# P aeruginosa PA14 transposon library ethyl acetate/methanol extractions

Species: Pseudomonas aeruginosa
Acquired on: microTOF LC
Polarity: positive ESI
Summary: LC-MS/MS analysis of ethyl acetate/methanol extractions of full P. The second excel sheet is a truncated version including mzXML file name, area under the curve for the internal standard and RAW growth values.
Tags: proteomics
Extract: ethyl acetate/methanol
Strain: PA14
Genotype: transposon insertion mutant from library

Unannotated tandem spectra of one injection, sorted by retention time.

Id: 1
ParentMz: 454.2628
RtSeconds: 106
mass: [129.1049,136.0768,148.0550,158.1087,167.0809,169.1275,179.0961,180.0753,181.1320,183.1104,197.1083,201.1288,203.1043,211.0984,215.1383,216.1374,229.1622,230.1281,231.0864,240.1294,244.1304,254.1436,270.1276,281.0153,285.0796,296.1738,304.0913,309.2051,320.1712,325.0484,336.0417,342.1612,355.2058,357.1908,361.2015,451.1683]
ab: [26.0,7.3,9.5,7.3,10.5,15.2,6.3,28.9,7.9,20.3,9.5,9.2,8.6,7.0,100.0,11.7,7.9,8.6,8.9,22.9,6.3,6.0,7.6,7.0,6.3,7.3,8.9,6.3,7.6,7.3,5.4,7.6,7.3,6.3,7.0,7.9]

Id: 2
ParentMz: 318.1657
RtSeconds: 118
mass: [84.0855,98.0591,102.0951,115.0398,115.0877,120.0820,125.0735,126.0806,129.1045,136.0690,147.1075,153.1080,154.0788,155.1026,159.0641,164.0703,169.1382,173.1226,181.1114,182.0591,188.0943,190.0312,191.1135,198.0754,203.1248,216.1243,227.1174,232.1140,241.1236,244.1670,245.1197,257.1698,300.1707,300.7097,301.1741,302.1816]
ab: [8.0,11.9,13.5,9.9,8.7,7.7,11.2,14.1,8.0,15.1,13.5,7.7,9.6,10.6,23.7,18.3,11.5,20.8,12.2,14.4,10.3,12.8,9.9,8.0,9.0,38.8,42.6,9.0,8.7,20.2,8.0,8.3,100.0,8.7,14.7,9.3]

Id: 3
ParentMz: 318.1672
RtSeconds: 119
mass: [70.0658,84.0783,85.0646,100.0739,110.0635,116.0747,120.0814,125.0715,129.0975,130.0672,138.0916,147.1092,148.0704,153.1007,158.0605,163.0842,173.1275,181.0954,199.1225,203.1199,204.1006,209.1183,217.1309,226.1549,227.1181,228.1132,244.1675,245.1600,254.1321,255.1147,282.1590,283.1340,300.1705,301.1696,302.1777,310.1573]
ab: [21.6,13.7,3.9,3.7,3.2,4.9,12.1,11.8,11.5,11.3,4.1,18.3,4.3,18.9,6.3,5.1,9.2,18.0,5.0,8.4,3.5,4.1,8.9,4.0,38.6,8.8,32.0,6.0,4.2,20.9,5.6,5.2,100.0,16.7,4.8,3.8]

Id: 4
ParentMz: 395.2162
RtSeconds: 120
mass: [70.0652,83.0602,110.0723,122.0766,155.0924,168.0919,175.1007,176.0877,178.1333,183.1448,197.1285,198.1234,199.1096,208.1126,209.0896,217.1148,220.1247,221.1055,226.1372,235.1163,247.1001,248.1174,249.0980,266.1227,267.1245,268.9836,296.1625,301.1415,306.1954,314.1750,322.1742,328.1390,339.2063,345.1702,363.1718,364.1752]
ab: [12.2,7.3,80.3,7.8,67.9,16.6,8.0,10.9,7.5,21.5,31.9,12.2,14.6,13.1,22.6,44.1,9.1,13.7,8.2,10.9,7.8,11.3,49.0,100.0,14.4,7.8,11.5,7.5,12.9,8.0,15.1,8.4,10.6,15.7,12.6,7.8]

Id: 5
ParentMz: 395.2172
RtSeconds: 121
mass: [98.0530,110.0731,120.0918,152.0760,155.0907,166.0606,169.1001,177.0820,181.1033,208.1085,209.0945,212.1040,214.0486,217.1213,221.1051,223.1614,241.1050,248.0789,249.1019,250.1051,251.1041,266.1251,267.1273,275.2006,276.1704,300.1862,305.1925,314.1803,315.2062,319.1567,327.1430,328.1509,339.2036,345.1623,346.1383,389.1234]
ab: [7.1,46.4,7.4,8.0,55.9,11.7,7.8,7.1,11.0,8.7,9.7,10.1,7.1,23.2,16.8,7.1,8.0,7.8,27.8,7.6,9.0,100.0,19.5,7.4,12.2,8.5,8.3,11.5,12.6,6.9,7.1,8.3,14.3,12.4,8.3,7.1]

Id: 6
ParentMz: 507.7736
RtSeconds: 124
mass: [101.0729,110.0720,155.0920,180.1127,181.0964,191.0836,195.1129,207.1106,208.1087,209.0937,217.1200,218.1207,223.1184,226.1196,235.1180,237.1156,246.1192,249.1024,266.1249,272.1347,296.1662,314.1702,315.1703,322.1715,328.1795,328.6840,339.2004,345.1669,346.1547,363.1777,391.1950,446.2108,473.2213,474.2055,476.2553,491.2369]
ab: [5.7,21.0,16.4,5.4,7.1,11.4,5.2,7.6,10.0,5.8,100.0,15.5,6.2,8.5,9.3,21.3,10.7,6.6,29.5,5.1,6.2,71.4,7.0,6.5,24.3,5.2,6.5,20.5,12.5,36.3,5.7,8.4,13.9,24.0,7.9,8.3]

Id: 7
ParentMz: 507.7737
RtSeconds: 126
mass: [70.0659,101.0717,110.0733,111.0765,126.0539,155.0919,159.0905,180.1150,181.0950,183.1442,191.0809,208.1101,217.1183,221.0985,223.1140,235.1178,237.1190,238.1229,248.1133,249.0973,266.1259,272.1373,294.1148,296.1661,300.1429,314.1710,318.1571,328.1855,345.1630,346.1490,363.1768,364.1700,446.2148,473.2240,474.2058,476.2545]
ab: [16.6,7.5,18.8,5.5,8.2,11.6,8.6,7.9,11.9,7.3,26.3,10.4,100.0,5.6,11.6,7.1,15.4,6.5,6.1,10.4,34.5,5.4,5.1,7.1,6.7,57.1,7.1,15.7,20.2,14.3,43.7,9.7,13.7,8.5,30.1,9.6]

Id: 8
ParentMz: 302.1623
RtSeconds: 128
mass: [70.0654,71.0675,72.0837,84.0481,86.1013,97.0773,116.0680,121.0648,130.0524,136.0751,137.0742,139.1274,147.0816,167.1028,168.1207,169.0559,169.1348,170.1350,180.1298,188.1037,189.1154,197.1275,198.1380,215.1184,227.0989,228.1021,233.1290,234.1328,236.1361,240.0771,244.1289,245.1437,254.1336,255.1100,261.1259,284.1119]
ab: [70.9,8.5,24.1,18.8,13.8,7.8,8.0,8.3,34.8,71.4,12.0,7.8,14.3,10.0,8.3,10.5,82.5,8.0,8.0,7.5,8.5,65.2,7.8,16.8,28.6,8.0,100.0,12.8,11.8,8.0,47.6,15.3,8.8,15.5,12.0,10.0]

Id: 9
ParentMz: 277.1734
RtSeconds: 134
mass: [70.0655,71.0731,72.0785,84.0455,85.0487,86.0967,98.0625,101.0867,109.0802,114.0510,115.0880,130.0505,142.1122,147.0793,151.1234,164.0626,169.1331,170.1382,179.1216,181.1503,183.1500,184.1532,186.0461,193.1284,194.1273,195.1215,197.1245,207.1117,211.1441,212.1413,213.1358,227.1048,228.1278,244.1337,264.2055,265.1975]
ab: [75.7,7.0,4.5,31.7,10.3,30.0,8.4,4.4,5.1,4.9,4.3,46.5,4.9,13.2,7.0,4.9,70.1,13.2,4.0,4.5,100.0,12.7,5.5,4.1,4.9,4.0,15.4,4.8,61.9,5.6,4.4,16.8,5.1,21.1,13.5,7.2]

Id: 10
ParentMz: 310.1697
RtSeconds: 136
mass: [68.0487,70.0672,84.0829,104.0519,110.0703,116.0679,120.0824,124.0708,125.0668,129.1143,130.0856,137.0377,147.1117,148.1151,153.1019,167.0998,170.0934,176.0914,181.1044,199.1225,201.1100,209.1278,210.1281,217.1318,218.1331,219.1709,226.1526,227.1379,228.1213,243.1011,244.1672,245.1630,246.1248,255.1099,300.1683,301.1815]
ab: [3.8,12.6,15.1,21.5,4.0,3.9,34.0,6.7,4.0,6.8,27.7,4.0,55.3,4.5,6.3,4.4,3.9,3.9,8.6,4.0,4.1,13.6,6.7,57.6,9.6,4.8,23.4,6.3,4.0,4.0,100.0,25.2,4.4,6.5,13.9,3.9]

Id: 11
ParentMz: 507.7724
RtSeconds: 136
mass: [70.0681,101.0699,110.0714,155.0918,166.0608,180.1161,181.0997,183.1448,191.0782,208.1081,213.1283,217.1180,218.1189,226.1255,235.1170,237.1161,238.1329,248.1134,266.1249,283.1282,300.1417,312.1892,314.1705,315.1725,320.1827,323.1665,328.1859,345.1677,346.1649,363.1767,364.1830,473.2251,474.2131,476.2526,477.2491,491.2434]
ab: [16.9,14.7,26.7,14.9,8.6,13.0,10.2,30.7,13.0,17.1,8.8,100.0,12.5,10.6,21.5,17.3,12.6,19.9,35.9,9.2,17.5,13.7,37.4,10.8,14.1,8.6,27.3,23.5,14.7,32.3,9.0,10.6,23.5,11.0,13.9,10.6]

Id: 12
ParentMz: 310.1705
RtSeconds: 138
mass: [70.0670,84.0839,85.0789,93.0689,103.0507,104.0544,106.0486,114.0578,115.0902,116.0748,120.0818,121.0802,129.1060,130.0856,132.0840,135.0874,147.1122,158.0943,174.1322,181.0967,199.1364,201.1080,203.1224,209.1297,212.0996,217.1342,218.1333,226.1521,227.1310,244.1664,245.1628,264.1420,300.1700,302.1935]
ab: [33.3,20.5,2.0,3.5,4.9,18.7,3.6,2.3,2.5,3.8,29.2,4.2,8.9,18.9,2.0,3.2,50.1,2.4,2.0,2.7,2.2,3.1,3.2,5.2,2.0,42.9,9.1,23.3,4.7,100.0,13.4,2.7,12.3,2.0]

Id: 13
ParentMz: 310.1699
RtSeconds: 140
mass: [70.0664,84.0863,93.0751,98.0594,104.0553,110.0703,120.0795,121.0858,123.0859,125.0833,130.0832,135.0897,145.9838,147.1127,148.1171,153.1021,156.0780,159.0559,181.0944,199.0910,201.1150,202.0610,209.1256,213.1212,216.1241,217.1323,224.1053,226.1587,228.1021,244.1662,245.1696,252.1660,255.1127,264.1685,300.1687,301.1640]
ab: [35.2,15.3,5.8,5.1,34.0,4.8,28.2,5.3,4.4,5.8,26.5,7.3,6.0,52.1,8.8,6.3,5.1,4.8,5.1,5.4,6.5,4.6,5.1,4.4,5.6,42.4,8.2,33.2,6.3,100.0,13.6,4.9,8.2,4.9,13.8,5.4]

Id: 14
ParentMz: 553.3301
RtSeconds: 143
mass: [70.0662,72.0817,147.0767,167.0819,169.1346,183.1480,184.1090,195.0793,197.1260,211.1429,212.1054,213.1060,216.1426,227.1111,227.1747,229.1546,230.1165,239.1346,244.1290,245.1180,253.1283,264.1371,267.1454,300.1800,307.1716,308.1600,309.1427,310.2099,311.1453,325.1872,326.2123,343.1910,356.1913,440.2502,517.4415,553.3342]
ab: [17.0,4.6,8.4,9.7,8.4,39.0,5.9,9.1,5.5,41.5,28.2,6.1,4.9,6.1,8.8,100.0,92.9,5.2,76.8,17.8,4.9,8.9,6.8,5.0,5.3,8.6,22.8,6.1,5.9,18.7,8.0,7.7,5.2,14.8,4.8,12.6]

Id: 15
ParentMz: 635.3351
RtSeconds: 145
mass: [70.0664,102.0565,113.0727,116.0745,126.0574,155.0829,196.0672,197.1258,207.0930,209.0887,211.1432,215.1351,217.1189,218.1242,229.1535,230.1595,245.1265,277.0902,281.1002,283.1773,296.1607,297.1613,302.1410,314.1689,315.1688,340.7118,341.1826,360.1851,361.1993,379.2655,391.2294,414.6639,427.2343,428.2465,500.2834,521.1843]
ab: [16.6,10.4,6.5,11.7,9.9,9.4,8.3,8.6,5.8,10.4,7.9,5.8,68.9,16.0,14.7,5.9,13.9,10.6,6.5,6.8,8.5,6.8,8.1,100.0,35.8,6.1,10.3,11.3,7.6,5.8,7.9,7.2,12.2,8.3,6.3,6.5]

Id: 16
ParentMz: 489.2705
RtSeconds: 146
mass: [70.0654,86.0996,98.0593,116.0715,120.0799,136.0762,167.1562,183.1498,184.1517,197.1279,201.1241,211.1450,212.1456,217.1294,227.0922,233.1291,234.1300,235.1319,244.1324,245.1280,261.1235,262.1202,263.1404,264.1372,279.1350,280.1350,356.1868,358.1647,374.2043,375.2087,376.1838,392.2195,471.2499]
ab: [6.9,2.6,8.2,12.8,3.4,34.3,5.6,42.7,4.6,4.1,4.1,66.5,5.6,3.4,2.1,100.0,9.8,2.3,6.4,3.2,63.1,7.3,16.1,2.8,32.8,4.1,2.2,2.1,8.9,5.0,13.8,2.1,2.2]

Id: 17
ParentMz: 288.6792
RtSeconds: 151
mass: [70.0681,83.0603,93.0444,95.0601,110.0726,111.0779,116.0739,120.0849,123.0930,138.0618,139.0672,146.0993,160.0462,163.1170,166.0855,169.0558,170.0768,176.1230,178.1337,179.1372,181.1160,190.1329,192.0935,193.1373,199.0891,202.1063,206.1340,212.1321,223.1547,224.1596,226.0945,234.1245,243.1385,251.1515,252.1584,284.1763]
ab: [17.0,7.6,4.6,24.9,100.0,7.1,9.6,3.1,3.6,6.2,3.6,3.1,4.7,3.3,3.9,4.7,4.9,4.0,76.6,7.1,7.4,3.1,4.9,4.1,6.1,3.9,12.4,3.6,55.6,9.2,3.6,4.0,3.9,18.2,6.4,3.9]

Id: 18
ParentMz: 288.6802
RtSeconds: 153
mass: [70.0702,81.0452,83.0627,86.0963,93.0446,95.0608,98.0655,110.0706,111.0729,116.0704,117.0724,121.0364,122.0765,125.1092,138.0690,144.0797,153.0363,153.0915,159.0877,164.0786,174.0561,177.0712,178.1326,179.1423,181.1042,191.0519,192.0576,193.1368,206.1271,207.1388,211.1448,222.7579,223.1548,224.1574,251.1487,272.1317]
ab: [5.7,5.1,3.2,3.5,3.3,14.8,4.0,66.5,3.5,10.4,3.3,4.0,4.0,4.3,4.0,4.9,5.6,4.1,4.9,9.7,5.4,3.2,100.0,5.6,11.2,4.5,5.3,3.5,8.9,5.1,3.7,3.2,49.1,19.6,28.9,5.3]

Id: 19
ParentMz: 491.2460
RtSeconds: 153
mass: [86.0904,116.0745,120.0848,121.0871,136.0782,149.0802,154.0771,162.0600,169.0727,183.1414,193.1014,199.1054,201.1096,211.1409,217.1281,218.1335,227.1031,228.1038,229.1223,233.1240,235.1441,245.1279,246.0653,246.1331,247.1310,261.1259,263.1348,281.1108,326.1765,327.1656,337.1443,344.1830,345.1770,346.2081,374.1752,376.1662]
ab: [3.0,2.9,15.3,5.6,4.0,4.0,6.4,3.5,3.0,7.0,3.6,12.5,2.9,11.9,19.9,3.8,17.2,4.8,12.1,11.1,5.0,100.0,3.8,23.3,6.2,7.3,5.7,3.6,2.9,3.3,2.9,17.1,3.5,3.2,5.1,3.4]

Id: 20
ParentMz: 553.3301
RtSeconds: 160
mass: [84.0449,116.0679,156.1591,183.1507,194.1129,195.0950,198.1298,211.1441,212.1035,213.1215,214.1047,220.1438,226.1232,229.1542,230.1593,231.1553,237.8403,244.1322,247.1053,257.1296,263.1403,284.1207,290.6817,291.0948,324.2298,325.1748,326.2044,327.2094,332.6541,344.1902,351.1329,360.2020,395.1699,439.1864,440.2392,441.2228]
ab: [3.9,4.1,4.3,4.8,6.2,5.6,3.5,12.7,9.4,4.0,4.0,3.9,3.5,100.0,10.7,5.1,3.8,13.4,3.5,4.1,5.3,4.0,4.1,3.5,4.8,4.5,49.3,15.0,3.6,4.5,4.0,3.8,3.5,5.2,7.2,6.2]

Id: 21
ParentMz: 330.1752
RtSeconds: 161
mass: [70.0665,72.0806,84.0438,85.0529,102.0536,120.0813,121.0831,138.0917,139.0822,141.1039,142.1053,145.0917,146.0993,152.0929,155.1254,167.0755,168.1123,169.0987,170.0956,183.1154,194.0923,199.1163,217.1332,218.1363,225.1275,229.1224,244.1279,245.1258,246.1271,270.1624,271.1548,298.1536,299.1693,314.1887,316.1643,317.1672]
ab: [51.2,13.4,25.5,8.4,9.5,49.6,10.9,9.7,12.5,88.1,10.3,8.9,8.6,14.6,8.6,13.2,8.0,100.0,14.8,20.2,9.3,23.0,96.3,23.0,17.1,9.3,9.5,26.8,18.3,33.3,9.5,82.3,11.5,8.6,7.2,11.5]

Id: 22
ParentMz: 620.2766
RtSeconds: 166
mass: [70.0666,105.0533,116.0680,120.0849,129.0977,141.1042,147.1336,148.0783,185.0910,195.1178,217.1363,218.1374,219.1367,229.1467,234.0990,243.0772,244.1394,245.1283,246.1352,259.1062,261.0954,263.1433,264.1357,265.1329,266.1959,294.1579,299.1101,358.1535,360.1953,361.2003,373.1712,382.9747,430.1755,436.1453,455.0490,472.2163]
ab: [8.5,7.5,6.8,7.2,14.0,8.7,8.9,7.2,13.3,15.2,100.0,8.7,7.0,11.8,7.7,15.0,9.2,52.2,17.2,6.8,29.5,40.3,9.4,8.2,7.0,6.8,8.0,12.3,13.3,8.0,8.0,7.2,8.2,9.7,7.2,10.1]

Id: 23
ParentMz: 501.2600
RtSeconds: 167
mass: [70.0605,71.0677,136.0916,151.0826,155.0775,169.1218,183.1496,184.0805,207.0658,213.0867,217.1378,230.1159,231.1125,233.1298,245.1322,252.1377,261.1215,269.1646,274.1021,290.1277,296.1188,301.1921,302.1431,327.1663,335.1699,337.2256,338.2165,358.1951,365.2034,388.1938,391.1801,399.2079,401.1988,408.1821,475.7983,476.2155]
ab: [21.2,15.6,13.6,14.0,66.0,11.2,26.8,13.6,12.0,43.6,20.0,100.0,16.0,42.0,20.8,31.6,56.8,16.4,15.2,13.6,17.6,54.4,11.6,14.0,12.0,31.2,18.4,18.8,15.2,14.0,19.2,19.2,12.8,11.2,12.8,11.6]

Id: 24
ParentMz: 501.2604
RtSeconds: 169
mass: [70.0666,120.0805,133.0624,136.0740,139.0896,155.0818,156.0847,183.1497,184.1551,204.1419,213.0836,217.1332,218.1405,224.1402,229.0980,230.1142,231.1107,233.1268,240.1732,245.1270,246.1210,252.1389,261.1246,269.1711,290.1555,301.1899,302.1594,318.1440,329.1839,337.2239,338.2327,365.2133,366.2232,390.1745,408.1971,476.2528]
ab: [21.9,6.4,9.6,9.9,3.7,32.0,4.6,25.8,5.0,12.9,18.3,25.1,4.9,4.9,8.1,100.0,10.5,26.7,9.7,17.2,6.7,13.6,11.8,5.2,4.8,5.7,6.7,3.8,5.5,30.5,4.6,10.5,4.2,8.4,7.1,4.1]

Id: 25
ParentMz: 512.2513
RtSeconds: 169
mass: [70.0665,84.0799,97.0771,136.0735,137.0797,147.0406,155.0818,158.0765,179.1215,197.1350,198.1079,216.1239,217.1336,218.1383,230.1149,231.1201,233.1320,235.1086,240.1627,245.1260,252.0973,284.1223,302.1389,322.1585,337.2267,347.2615,359.1992,360.2085,362.1952,394.2047,394.7009,398.2292,415.2227,419.1806,430.2407,502.2517]
ab: [11.4,11.4,11.4,100.0,14.3,14.3,13.7,10.7,10.4,11.4,14.7,10.4,70.0,13.7,21.8,12.7,20.2,12.4,10.7,17.9,18.9,19.5,10.4,10.4,14.0,12.4,37.5,11.1,9.8,10.1,9.4,11.1,11.7,9.4,12.1,28.0]

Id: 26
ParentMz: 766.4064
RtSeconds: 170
mass: [70.0665,120.0823,127.0890,155.0815,172.1109,183.1497,217.1312,229.1555,230.1441,231.1519,233.1256,240.1755,245.1323,252.1358,261.1192,274.1531,284.1400,301.1858,302.1503,337.2230,338.2150,365.2174,367.2207,371.2052,376.2214,399.2058,473.2607,484.2894,512.2836,530.2962,531.3016,532.2870,594.3268,595.3273,744.3945]
ab: [2.3,2.3,4.2,20.7,2.6,6.2,3.7,100.0,10.3,3.0,8.4,2.4,5.6,3.3,5.3,3.4,3.8,2.4,14.8,11.2,2.6,8.5,2.3,3.6,7.2,6.2,2.2,4.4,2.7,12.9,2.7,3.3,6.5,4.2,2.1]

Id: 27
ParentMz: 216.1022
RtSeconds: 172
mass: [90.0440,105.0402,116.0610,118.0609,143.0719,144.0494,146.0607,153.0681,154.0713,155.0777,156.0715,158.0606,159.0704,162.0587,166.0689,168.0875,170.0604,171.0636,172.0753,173.0824,174.0636,175.0671,176.0806,182.1004,183.0701,184.0764,186.0603,187.0734,188.1188,196.0715,197.0893,198.0909,199.1093,200.0720,214.0860,216.1029]
ab: [6.1,5.9,5.4,6.1,5.1,5.1,14.2,7.1,7.8,7.1,16.4,13.7,26.5,19.4,7.6,6.6,41.2,20.1,60.5,5.9,19.4,5.9,4.9,29.4,75.0,56.9,28.2,5.9,8.1,7.8,6.6,100.0,18.1,5.9,5.9,51.0]

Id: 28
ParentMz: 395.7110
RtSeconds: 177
mass: [70.0649,71.0623,91.0568,105.0662,119.0462,120.0798,127.0867,136.0758,138.0766,147.0468,155.0800,158.0684,169.1301,174.9910,177.0035,185.0733,199.0997,217.1331,229.1513,233.1256,245.1272,246.1339,249.0926,250.0948,261.1253,262.1282,287.1708,288.1763,290.1569,293.1534,302.1377,303.1578,310.1452,318.1405,319.2054,390.2052]
ab: [52.1,6.5,11.3,6.9,13.0,20.2,12.8,100.0,6.1,15.4,23.2,6.9,11.7,6.5,7.8,7.2,6.1,60.1,48.8,29.9,27.1,15.4,6.5,7.4,30.2,14.5,12.1,6.3,12.1,6.5,12.6,6.1,6.5,8.7,7.2,8.0]

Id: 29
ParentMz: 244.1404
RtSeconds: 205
mass: [116.0470,121.0434,130.0677,132.0470,144.0442,146.0586,156.0791,157.9961,158.0591,159.0659,160.0694,162.0551,172.0751,173.0817,174.0479,175.0619,176.0699,177.0761,183.0668,184.0744,185.0788,186.1064,187.0623,188.0649,196.0725,197.0840,198.1074,199.0963,200.1061,205.0614,210.0882,211.1022,212.1074,213.1166,216.0996,242.1491]
ab: [8.0,6.6,22.9,8.0,9.9,8.6,6.4,9.7,45.0,100.0,29.8,32.6,44.2,25.1,8.0,20.7,22.9,7.7,13.5,18.0,25.4,6.4,9.1,6.4,8.3,24.0,10.2,6.4,13.3,6.6,11.0,6.9,12.4,8.6,14.4,13.0]

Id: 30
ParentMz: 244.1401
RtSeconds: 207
mass: [92.0630,98.0592,115.0536,120.0357,120.0846,130.0623,146.0681,158.0567,159.0681,160.0700,162.0437,163.1410,172.0732,173.0806,174.0622,175.0635,179.0444,180.0779,183.0755,184.0719,185.0732,186.0865,187.0849,196.0800,197.0899,198.0908,199.0905,202.0842,212.1037,224.0570,226.1131,242.1571]
ab: [14.3,13.4,12.6,12.6,14.8,16.1,8.5,21.1,100.0,21.1,15.7,9.9,38.1,19.7,15.7,39.0,11.2,13.9,8.5,41.3,9.9,27.4,10.8,24.2,10.3,12.1,13.4,14.3,9.9,10.3,10.3,25.1]

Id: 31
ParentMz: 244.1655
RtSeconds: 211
mass: [79.0554,98.0659,146.0594,154.0716,155.0860,158.0689,159.0680,160.0732,162.0582,168.0750,171.0628,172.0751,174.0484,175.0590,176.0697,180.1814,184.0730,185.0863,187.0912,188.0689,197.0907,198.0943,200.0999,242.1566]
ab: [7.8,4.5,8.5,5.8,5.6,4.5,100.0,11.1,9.9,9.7,5.0,33.0,7.4,11.3,5.6,7.4,24.1,9.1,5.6,6.0,6.6,4.1,6.0,15.3]

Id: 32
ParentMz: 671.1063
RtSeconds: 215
mass: [152.1077,190.0319,196.0628,216.0961,246.0016,257.0685,269.0707,270.0859,303.0566,305.0482,315.2179,347.0505,348.0558,349.0699,410.1990,488.3240,504.2560,505.2474,541.2233]
ab: [7.8,8.6,7.2,5.5,35.4,7.8,6.0,7.5,24.7,7.8,7.5,100.0,9.8,6.9,5.5,7.5,16.7,7.8,6.9]

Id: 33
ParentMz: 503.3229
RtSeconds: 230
mass: [172.0776,184.0864,186.0935,203.0679,208.1128,211.0935,215.0758,242.1545,243.1546,244.1706,245.1714,246.1499,260.1642,261.1716,262.1520,277.1816,355.1577,484.3034,495.2074]
ab: [3.1,3.6,3.6,3.2,3.6,3.5,3.2,43.4,3.4,100.0,12.2,2.3,46.7,9.6,5.2,2.8,3.1,3.4,3.2]

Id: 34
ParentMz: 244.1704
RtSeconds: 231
mass: [130.0652,145.0544,146.0651,147.0708,158.0599,159.0689,160.0730,168.0831,169.0819,172.0761,173.0799,174.0863,175.0631,184.0752,185.0829,186.0873,188.0702,198.0954,242.1535,244.1702]
ab: [2.7,1.4,1.2,1.8,1.8,47.4,5.9,2.7,1.0,19.4,6.1,0.9,5.3,17.7,8.8,2.0,1.2,1.4,13.5,100.0]

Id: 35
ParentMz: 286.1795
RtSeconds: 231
mass: [116.0677,120.0847,129.0757,130.0625,145.0532,158.0594,159.0649,160.0737,162.0556,165.1009,167.0806,171.0671,172.0759,174.0541,175.0570,176.0673,178.0821,184.0734,185.0820,186.0980,198.0894,199.0886,201.0833,202.0900,210.0942,212.1087,224.1145,225.1271,267.0456,267.1602,268.1653,269.1956,270.1852,278.1797,284.1544,286.1796]
ab: [6.8,4.8,6.0,7.5,5.6,13.9,20.5,18.1,9.5,7.1,11.0,4.8,19.1,14.3,5.0,6.0,6.8,29.2,5.8,6.6,26.8,7.7,7.1,6.0,5.6,5.0,5.2,5.6,5.4,4.6,8.7,4.8,19.5,8.7,7.5,100.0]

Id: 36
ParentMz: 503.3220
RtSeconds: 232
mass: [116.0677,133.0599,147.0560,158.0925,159.0717,167.0806,186.0893,242.1534,244.1697,245.1703,246.1778,259.1698,260.1618,261.1646,262.1723,263.1848,264.9767,285.1437,371.3012,379.0299,387.2143,424.3118,468.9540]
ab: [2.2,2.2,2.3,2.7,2.7,2.5,2.3,10.4,100.0,14.6,3.2,2.3,48.9,6.3,2.5,2.6,4.0,2.2,3.2,2.1,2.5,3.5,2.4]

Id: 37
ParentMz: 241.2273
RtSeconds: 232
mass: [130.0659,158.0568,159.0683,160.0743,168.0807,172.0757,173.0776,184.0763,185.0827,186.0928,198.0913]
ab: [5.0,6.6,100.0,6.3,5.3,34.6,6.7,24.0,20.0,7.1,2.7]

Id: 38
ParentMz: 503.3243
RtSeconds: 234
mass: [146.0605,159.0556,162.0519,181.0887,187.0730,211.0746,226.1131,242.1532,244.1698,245.1693,246.1889,256.1693,258.1523,259.1466,260.1652,261.1660,262.1793,277.1705,295.0225,342.1251,441.3513,443.1207]
ab: [2.7,3.0,4.3,2.4,2.0,2.1,2.2,3.6,100.0,9.6,2.9,2.4,5.7,2.2,50.0,11.1,3.1,2.2,2.7,2.6,2.4,2.2]

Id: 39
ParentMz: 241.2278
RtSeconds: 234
mass: [145.0531,146.0641,158.0578,159.0673,160.0856,160.8856,168.0850,172.0750,173.0800,175.0583,177.0458,184.0766,185.0825,186.0712,225.0696]
ab: [3.1,7.1,6.5,100.0,3.7,3.3,6.1,44.5,12.3,3.3,2.9,12.7,10.2,4.0,2.8]

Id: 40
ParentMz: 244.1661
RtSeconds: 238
mass: [93.0628,130.0666,154.0318,158.0163,159.0678,160.0705,168.0818,172.0775,173.0825,174.0818,175.0684,184.0789,185.0837,186.0567,187.0589,195.0466,200.0726,202.0882,226.0849,228.0347,242.1517,244.1679]
ab: [3.0,4.7,5.0,3.7,36.4,9.7,3.5,15.2,6.0,2.4,3.9,6.1,8.7,37.2,6.7,4.3,6.0,3.3,2.5,2.5,10.2,100.0]
